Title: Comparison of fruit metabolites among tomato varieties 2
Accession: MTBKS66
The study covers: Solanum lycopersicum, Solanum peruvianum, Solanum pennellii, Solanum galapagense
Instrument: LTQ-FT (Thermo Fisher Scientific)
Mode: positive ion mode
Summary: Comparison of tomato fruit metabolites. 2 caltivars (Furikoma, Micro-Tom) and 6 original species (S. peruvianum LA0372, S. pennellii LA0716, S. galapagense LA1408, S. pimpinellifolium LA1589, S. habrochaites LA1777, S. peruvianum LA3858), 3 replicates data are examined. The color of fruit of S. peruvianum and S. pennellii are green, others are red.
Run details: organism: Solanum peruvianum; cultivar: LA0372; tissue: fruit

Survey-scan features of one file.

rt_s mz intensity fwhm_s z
2771 541.616 1.2e4 17 -
2773 308.001 2.3e4 71 -
2774 1390.855 2.1e4 114 -
2776 1102.666 5.7e3 37 -
2778 410.763 1.3e4 77 -
2779 783.591 1.7e4 55 -
2783 414.322 9.5e3 12 -
2783 235.145 5.3e3 22 -
2786 1391.858 1.7e4 106 -
2786 611.277 7.7e3 49 -
2788 470.358 1.1e4 27 -
2788 784.596 4.9e3 19 -
2790 810.382 1.4e4 25 -
2790 541.617 1.2e4 19 -
2790 1139.613 1.1e4 36 -
2790 553.264 1.1e4 10 -
2791 381.036 2.4e4 19 -
2791 309.998 1.7e4 19 -
2791 311.995 6.7e3 12 -
2793 308.001 2.6e4 7 -
2793 898.636 7.0e3 10 -
2795 1253.538 1.1e4 24 -
2795 1390.786 7.9e3 24 -
2796 731.544 8.7e3 19 -
2796 782.505 6.7e3 32 -
2800 540.604 1.3e4 70 -
2801 714.472 7.9e3 15 -
2801 540.621 6.5e3 15 -
2805 1103.705 1.3e4 12 -
2807 266.233 2.1e4 29 -
2807 897.631 1.1e4 46 -
2807 780.523 8.7e3 27 -
2807 1140.618 5.2e3 12 -
2808 327.272 1.4e4 26 -
2808 712.540 1.2e4 22 -
2810 367.285 1.8e4 7 -
2810 249.206 1.8e4 55 -
2813 744.558 9.0e3 14 -
2815 376.049 4.9e3 29 -
2817 1495.761 1.2e4 19 -
2820 403.234 2.5e4 9 -
2820 810.899 1.8e4 24 -
2820 1272.738 1.1e4 76 -
2822 810.884 8.3e3 54 -
2822 311.995 7.3e3 23 -
2822 782.618 6.5e3 16 -
2824 1142.661 9.1e3 21 -
2826 726.362 1.4e4 151 -
2826 541.617 1.1e4 24 -
2826 553.597 8.2e3 12 -
2826 377.047 6.1e3 9 -
2826 378.020 4.5e3 14 -
2829 1140.615 5.0e3 12 -
2831 1271.734 1.5e4 97 -
2831 695.467 1.3e4 14 -
2831 469.347 7.5e3 31 -
2833 235.175 6.3e3 57 -
2836 818.416 1.3e4 19 -
2836 376.023 3.8e3 12 -
2840 784.483 3.7e3 14 -
2841 1254.549 8.2e3 17 -
2841 781.542 7.6e3 21 -
2841 378.020 3.2e3 17 -
2843 818.918 1.2e4 16 -
2843 610.299 1.0e4 26 -
2843 609.241 8.1e3 38 -
2848 380.038 1.2e4 45 -
2848 608.269 7.3e3 14 -
2850 381.036 2.5e4 22 -
2850 376.049 5.0e3 17 -
2852 811.402 9.3e3 43 -
2855 382.030 1.5e4 144 -
2857 540.939 1.0e4 40 3
2859 541.282 2.7e4 101 -
2859 1141.663 2.2e4 161 -
2859 1103.705 1.4e4 47 -
2859 1081.628 1.0e4 24 -
2859 380.042 6.9e3 17 -
2860 309.998 2.5e4 91 -
2860 529.401 1.3e4 31 -
2860 553.263 1.1e4 17 -
2862 471.347 2.5e4 31 -
2862 502.389 2.4e4 31 -
2862 509.304 1.7e4 33 -
2865 1079.623 4.1e4 33 1
2867 493.329 2.5e4 28 -
2869 488.374 4.6e4 31 1
2871 1123.716 7.8e3 16 -
2872 848.376 1.3e4 17 -
2872 1272.736 1.0e4 18 -
2874 308.001 2.7e4 71 -
2874 610.297 1.2e4 25 -
2874 471.340 6.4e3 19 -
2876 846.378 1.2e4 23 -
2878 502.381 6.8e3 33 -
2879 796.590 1.2e4 27 -
2879 469.348 6.3e3 37 -
2879 380.042 5.6e3 14 -
2881 236.188 6.7e3 12 -
2883 716.525 9.4e3 13 -
